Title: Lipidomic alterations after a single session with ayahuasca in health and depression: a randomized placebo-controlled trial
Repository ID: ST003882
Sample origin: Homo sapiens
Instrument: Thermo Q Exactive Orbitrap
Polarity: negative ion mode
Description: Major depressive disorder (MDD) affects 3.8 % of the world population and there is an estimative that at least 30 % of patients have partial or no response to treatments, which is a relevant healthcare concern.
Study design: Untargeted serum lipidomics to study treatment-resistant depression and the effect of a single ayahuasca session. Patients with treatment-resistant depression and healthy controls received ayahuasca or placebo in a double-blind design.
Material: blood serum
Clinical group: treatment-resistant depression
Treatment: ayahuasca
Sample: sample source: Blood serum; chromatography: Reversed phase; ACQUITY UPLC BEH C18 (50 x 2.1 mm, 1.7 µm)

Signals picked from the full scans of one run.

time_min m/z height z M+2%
6.51 168.0302 1.0e5 - -
6.53 257.1395 1.1e5 - -
6.53 396.1462 8.4e4 - -
6.54 391.3158 8.5e4 - -
6.56 127.0765 1.1e5 - -
6.58 225.1131 1.0e5 - -
6.58 316.9250 8.3e4 - -
6.59 385.9705 1.5e5 - -
6.59 311.2953 1.1e5 - -
6.59 157.9941 8.7e4 - -
6.60 193.0869 8.6e4 - -
6.60 543.2293 8.3e4 - -
6.61 365.8885 1.3e5 - -
6.61 372.8654 1.1e5 - -
6.61 465.3350 9.5e4 - -
6.62 211.1340 1.4e5 - -
6.62 580.3623 1.3e5 - -
6.62 230.0280 9.6e4 - -
6.64 369.3011 8.6e4 - -
6.64 283.1915 8.3e4 - -
6.65 141.0112 2.7e5 - -
6.65 318.0365 1.0e5 - -
6.66 617.3232 9.8e4 - -
6.67 140.9721 1.4e5 - -
6.67 846.6147 9.0e4 - -
6.68 217.0129 2.7e5 - -
6.68 465.2797 1.2e5 - -
6.68 224.0231 9.3e4 - -
6.68 146.9737 8.8e4 - -
6.68 255.1238 8.6e4 - -
6.70 139.0070 9.2e4 - -
6.70 213.1135 8.4e4 - -
6.71 217.0171 1.3e5 - -
6.71 407.2651 9.5e4 - -
6.71 194.9282 9.0e4 - -
6.72 146.9609 1.4e5 - -
6.72 209.0043 1.0e5 - -
6.73 216.9177 1.5e5 - -
6.73 396.1464 8.6e4 - -
6.74 415.2336 1.0e5 - -
6.74 163.0401 1.0e5 - -
6.74 231.0873 9.5e4 - -
6.76 216.9888 1.3e5 - -
6.76 424.8563 1.1e5 - -
6.76 216.9853 9.1e4 - -
6.76 185.0277 8.9e4 - -
6.76 327.1807 8.8e4 - -
6.77 843.5934 9.6e4 - -
6.78 189.9796 3.4e5 - -
6.78 430.8354 1.5e5 - -
6.78 141.0624 1.3e5 - -
6.78 274.9622 1.0e5 - -
6.78 345.1555 9.0e4 - -
6.79 169.0170 9.6e4 - -
6.84 217.0901 1.3e5 - -
6.84 543.2293 9.4e4 - -
6.84 625.2376 9.3e4 - -
6.85 211.9313 9.4e4 - -
6.85 165.0408 9.2e4 - -
6.85 347.8783 8.4e4 - -
6.86 141.0111 2.5e5 - -
6.88 246.9942 1.0e5 - -
6.90 300.0808 9.8e4 - -
6.90 403.1969 9.7e4 - -
6.90 431.2290 8.6e4 - -
6.90 301.0775 8.6e4 - -
6.90 572.8051 8.5e4 - -
6.91 346.8785 3.7e5 - -
6.91 175.0975 9.7e4 - -
6.93 457.9985 9.8e4 - -
6.95 142.0121 1.2e5 - -
6.95 125.9002 8.5e4 - -
6.97 141.0111 2.7e5 - -
6.97 125.0432 1.0e5 - -
6.97 569.2228 9.0e4 - -
6.98 130.9922 2.0e5 - -
6.98 219.9991 9.6e4 - -
7.00 217.0130 3.0e5 - -
7.00 217.0878 1.5e5 - -
7.00 225.1132 8.4e4 - -
7.01 141.0621 1.3e5 - -
7.01 372.8656 1.1e5 - -
7.01 140.9863 1.0e5 - -
7.01 141.0086 1.0e5 - -
7.01 568.2264 9.7e4 - -
7.01 259.1188 8.7e4 - -
7.02 479.3228 8.8e4 - -
7.03 229.1078 8.7e4 - -
7.04 122.0329 1.1e5 - -
7.04 271.1188 1.0e5 - -
7.06 540.3300 3.5e5 - -
7.06 278.0006 3.5e5 - -
7.07 480.3096 1.8e5 - -
7.08 712.3358 1.5e5 - -
7.09 393.2780 2.3e5 - -
7.09 530.3016 1.7e5 - -
7.09 146.9707 1.4e5 - -
7.09 403.3069 1.2e5 - -
7.09 465.3351 1.1e5 - -
7.11 333.1555 9.2e4 - -
7.11 508.3565 9.2e4 - -
7.11 375.1662 9.1e4 - -
7.11 428.9150 8.6e4 - -
7.12 141.0244 1.2e5 - -
7.12 395.2747 9.3e4 - -
7.13 221.0666 1.2e5 - -
7.13 711.2886 9.0e4 - -
7.13 419.3281 8.7e4 - -
7.15 298.1564 8.6e4 - -
7.15 168.0302 8.4e4 - -
7.15 334.9928 8.3e4 - -
7.15 445.2582 8.2e4 - -
7.17 146.9599 1.7e5 - -
7.17 159.9756 9.5e4 - -
7.17 165.0193 8.4e4 - -
7.18 149.0607 8.3e4 - -
7.20 187.1339 8.6e4 - -
7.20 568.2265 8.6e4 - -
7.21 141.0112 2.6e5 - -
7.21 465.2798 1.8e5 - -
7.21 125.0431 1.1e5 - -
7.21 229.1442 1.0e5 - -
7.21 188.9718 8.6e4 - -
7.21 459.2605 8.5e4 - -
7.23 117.0557 9.9e4 - -
7.23 224.0232 9.5e4 - -
7.23 403.1971 8.8e4 - -
7.23 139.0230 8.4e4 - -
7.23 344.9989 8.3e4 - -
7.24 190.8945 1.9e5 - -
7.24 230.0280 9.7e4 - -
7.24 221.9994 8.8e4 - -
7.25 146.9600 1.7e5 - -
7.25 347.8782 1.1e5 - -
7.28 176.9809 9.0e4 - -
7.29 603.2509 9.1e4 - -
7.29 116.9209 8.9e4 - -
7.30 236.9530 1.3e5 - -
7.30 183.0330 1.1e5 - -
7.30 479.3232 8.6e4 - -
7.31 371.1705 1.2e5 - -
7.32 141.0610 1.3e5 - -
7.32 125.9002 9.0e4 - -
7.33 457.9980 9.4e4 - -
7.36 300.0807 8.8e4 - -
7.38 378.9853 1.3e5 - -
7.41 217.0137 2.6e5 - -
7.41 408.8696 1.1e5 - -
7.41 389.1818 9.4e4 - -
7.42 412.8736 9.1e4 - -
7.43 216.9191 1.3e5 - -
7.43 673.4317 9.5e4 - -
7.43 209.0043 8.3e4 - -
7.44 141.0112 2.6e5 - -
7.44 290.9060 8.8e4 - -
7.44 354.0138 8.5e4 - -
7.46 569.2218 9.9e4 - -
7.47 252.9787 2.4e5 - -
7.47 140.9731 1.5e5 - -
7.47 510.3288 1.2e5 - -
7.47 417.0970 1.2e5 - -
7.47 183.0048 8.8e4 - -
7.47 497.3152 8.6e4 - -
7.47 154.9440 8.4e4 - -
7.47 178.0443 8.4e4 - -
7.48 420.2969 3.4e5 - -
7.48 513.3026 2.8e5 - -
7.48 591.2793 2.7e5 1 30
7.48 132.8679 2.3e5 - -
7.48 355.0107 2.1e5 - -
7.48 134.8651 1.5e5 - -
7.48 204.0263 1.3e5 - -
7.48 639.2641 1.1e5 - -
7.48 211.9314 1.0e5 - -
7.48 369.3011 1.0e5 - -
7.48 400.3066 9.9e4 - -
7.49 417.5520 1.2e5 - -
7.49 178.9631 1.1e5 - -
7.49 178.0954 1.1e5 - -
7.49 259.1552 1.0e5 - -
7.49 381.3374 9.8e4 - -
7.49 171.0200 9.8e4 - -
7.49 375.1660 9.8e4 - -
7.49 229.0443 8.8e4 - -
7.49 390.2946 8.4e4 - -
7.50 175.0975 1.3e5 - -
7.50 217.1081 1.2e5 - -
7.50 531.2834 1.1e5 - -
7.50 136.8630 1.1e5 - -
7.50 171.0663 9.5e4 - -
7.50 201.0305 9.3e4 - -
7.50 145.0870 8.5e4 - -
7.52 141.0226 2.8e5 - -
7.52 141.0113 2.5e5 - -
7.52 445.2573 1.5e5 - -
7.52 187.1338 1.3e5 - -
7.53 141.0247 1.2e5 - -
7.53 118.0411 9.2e4 - -
7.53 431.2284 8.9e4 - -
7.54 168.0302 1.1e5 - -
7.54 131.0351 9.5e4 - -
7.54 140.9862 8.9e4 - -
7.54 218.9632 8.5e4 - -
7.55 141.0113 2.6e5 - -
7.55 146.9600 1.3e5 - -
7.55 123.0564 8.7e4 - -
7.58 146.9708 1.1e5 - -
7.60 153.0920 9.1e4 - -
7.60 219.9991 9.0e4 - -
7.60 375.1660 8.4e4 - -
7.65 127.0765 8.5e4 - -
7.66 259.1189 8.5e4 - -
7.67 217.0139 2.2e5 - -
7.67 469.8854 1.2e5 - -
7.69 146.9720 1.5e5 - -
7.69 255.1238 9.1e4 - -
7.71 216.9884 1.0e5 - -
7.71 131.0614 8.7e4 - -
7.72 233.9786 9.0e4 - -
7.72 218.9633 8.5e4 - -
7.73 141.0615 1.4e5 - -
7.73 142.9097 8.3e4 - -
7.75 141.0244 1.1e5 - -
7.75 333.1556 9.2e4 - -
7.76 255.9606 8.4e4 - -
7.77 434.9322 1.1e5 - -
7.77 364.9284 8.8e4 - -
7.77 347.8783 8.2e4 - -
7.78 118.0411 9.0e4 - -
7.78 171.0663 8.8e4 - -
7.78 286.9508 8.6e4 - -
7.78 257.2121 8.6e4 - -
7.79 356.9769 1.2e5 - -
7.79 155.1077 1.1e5 - -
7.79 241.1445 1.0e5 - -
7.79 334.9928 9.6e4 - -
7.81 407.1869 1.1e5 - -
7.81 406.9362 9.9e4 - -
7.82 141.0112 2.6e5 - -
7.82 203.0297 1.1e5 - -
7.83 285.2073 1.0e5 - -
7.84 393.9046 1.2e5 - -
7.84 465.0359 1.1e5 - -
7.87 227.1290 1.2e5 - -
7.87 161.0455 9.3e4 - -
7.88 465.5707 1.4e5 - -
7.88 639.2642 8.5e4 - -
7.89 149.0607 8.5e4 - -
7.90 580.3621 1.4e5 - -
7.90 171.0200 9.4e4 - -
7.92 216.9944 1.8e5 - -
7.92 188.9719 8.3e4 - -
7.93 275.0263 1.2e5 - -
7.93 301.0776 1.1e5 - -
7.93 213.1133 9.2e4 - -
7.94 372.8652 1.1e5 - -
7.94 231.0874 1.0e5 - -
7.95 415.2330 1.3e5 - -
7.95 245.1030 1.1e5 - -
7.95 125.0431 1.1e5 - -
7.95 125.9000 1.1e5 - -
7.95 145.0869 1.0e5 - -
7.96 298.1565 1.5e5 - -
7.96 403.1969 1.1e5 - -
7.98 141.0114 2.6e5 - -
7.98 474.8534 1.5e5 - -
7.98 157.0505 1.2e5 - -
7.98 257.2395 1.1e5 - -
7.99 336.9099 1.7e5 - -
7.99 375.8943 1.4e5 - -
7.99 461.2397 1.1e5 - -
7.99 390.2954 8.9e4 - -
8.00 255.1240 1.2e5 - -
8.00 540.3454 1.1e5 - -
8.00 224.0233 1.1e5 - -
8.00 331.1760 1.0e5 - -
8.00 361.1867 9.6e4 - -
8.01 382.0125 1.4e5 - -
8.01 343.1758 1.4e5 - -
8.01 241.1444 1.2e5 - -
8.01 159.1026 1.2e5 - -
8.01 661.5504 1.2e5 - -
8.01 332.8838 1.0e5 - -
8.01 315.1810 9.5e4 - -
8.02 202.0294 2.0e5 - -
8.02 568.2255 1.2e5 - -
8.02 229.1443 1.1e5 - -
8.02 163.0764 8.8e4 - -
8.02 529.2689 8.6e4 - -
8.04 217.0138 2.0e5 - -
8.04 599.2155 1.5e5 - -
8.04 173.0818 1.5e5 - -
8.04 239.1288 1.4e5 - -
8.04 118.0411 1.1e5 - -
8.05 465.5820 2.3e5 - -
8.05 818.5899 1.7e5 - -
8.05 245.9969 1.4e5 - -
8.05 301.1655 1.1e5 - -
8.05 111.0200 1.1e5 - -
8.05 407.1869 9.0e4 - -
8.06 624.2359 2.2e5 1 -
8.06 470.2604 1.7e5 - -
8.06 201.0768 1.6e5 - -
8.06 276.9430 1.4e5 - -
8.07 137.0275 4.7e5 - -
8.07 173.1183 1.6e5 - -
8.07 299.1498 1.2e5 - -
8.07 523.2357 1.0e5 - -
8.09 141.0111 3.1e5 - -
8.09 271.2281 1.6e5 - -
8.09 283.1916 1.3e5 - -
8.10 141.0532 1.8e5 - -
8.10 375.1657 1.3e5 - -
8.10 445.2428 9.7e4 - -
8.10 116.6989 8.3e4 - -
8.11 843.5925 4.2e5 - -
8.11 685.6003 1.5e5 - -
8.11 472.2858 1.5e5 - -
8.11 365.0318 1.0e5 - -
8.11 449.0987 9.8e4 - -
8.12 548.2576 3.7e5 - -
8.12 300.2627 2.2e5 - -
8.12 412.8959 1.6e5 - -
8.12 173.0455 1.3e5 - -
8.12 466.4332 1.3e5 - -
8.12 291.0077 1.0e5 - -
8.13 396.9309 2.9e5 - -
8.13 241.1809 1.5e5 - -
8.13 125.0431 1.5e5 - -
8.13 243.1237 1.5e5 - -
8.13 366.2705 1.3e5 - -
8.13 389.1819 1.2e5 - -
8.13 182.9887 1.1e5 - -
8.13 301.0107 1.0e5 - -
8.14 202.0298 1.7e5 - -
8.14 112.0016 1.7e5 - -
8.14 387.2030 1.5e5 - -
8.14 178.0955 1.3e5 - -
8.14 333.1555 1.1e5 - -
8.16 446.2604 1.7e5 - -
8.16 569.2222 1.6e5 - -
8.16 557.2983 1.5e5 - -
8.16 495.3172 1.2e5 - -
8.16 287.0447 1.2e5 - -
8.16 433.2087 1.1e5 - -
8.16 517.2801 1.1e5 - -
8.16 169.0170 9.3e4 - -
8.16 311.2230 8.5e4 - -
8.17 183.0330 2.1e5 - -
8.17 173.0818 1.9e5 - -
8.17 434.9326 1.4e5 - -
8.18 200.1737 1.5e5 - -
8.18 509.3500 1.4e5 - -
8.18 327.2540 1.3e5 - -
8.19 465.0340 3.4e5 1 -
8.19 141.0116 3.1e5 - -
8.19 126.9050 2.5e5 - -
8.19 487.2095 2.1e5 - -
8.19 157.0505 1.7e5 - -
8.19 529.2692 1.7e5 - -
8.19 465.2444 1.6e5 - -
8.19 393.1706 1.2e5 - -
8.19 313.2385 1.2e5 - -
8.19 117.0723 9.0e4 - -
8.20 285.2707 2.7e5 - -
8.20 466.4335 1.8e5 - -
8.20 318.9952 1.8e5 - -
8.20 466.2651 1.7e5 - -
8.20 602.3095 1.7e5 - -
8.20 200.9450 1.6e5 - -
8.20 331.1761 1.3e5 - -
8.22 248.0800 2.2e5 - -
8.22 257.2396 2.0e5 - -
8.22 298.2468 1.8e5 - -
8.22 329.1605 1.6e5 - -
8.22 691.3400 1.6e5 - -
8.22 382.0122 1.6e5 - -
8.22 475.2533 1.4e5 - -
8.22 127.0764 1.1e5 - -
8.22 323.2206 1.1e5 - -
8.22 231.0873 1.1e5 - -
8.23 845.6113 5.2e5 - -
8.23 567.2243 4.3e5 - -
8.23 857.5186 3.9e5 1 -
8.23 465.5733 3.8e5 - -
8.23 141.0232 3.0e5 - -
8.23 763.5872 2.4e5 - -
8.23 116.9208 1.3e5 - -
8.24 118.9182 2.5e5 - -
8.24 146.0247 2.0e5 - -
8.24 437.0255 1.7e5 - -
8.24 390.2956 1.3e5 - -
8.24 307.9930 1.2e5 - -
8.24 330.9558 1.1e5 - -
8.24 246.9941 1.1e5 - -
8.25 283.1918 1.7e5 - -
8.25 168.0301 1.5e5 - -
8.25 224.0232 1.4e5 - -
8.25 468.5520 1.2e5 - -
8.25 116.0799 1.2e5 - -
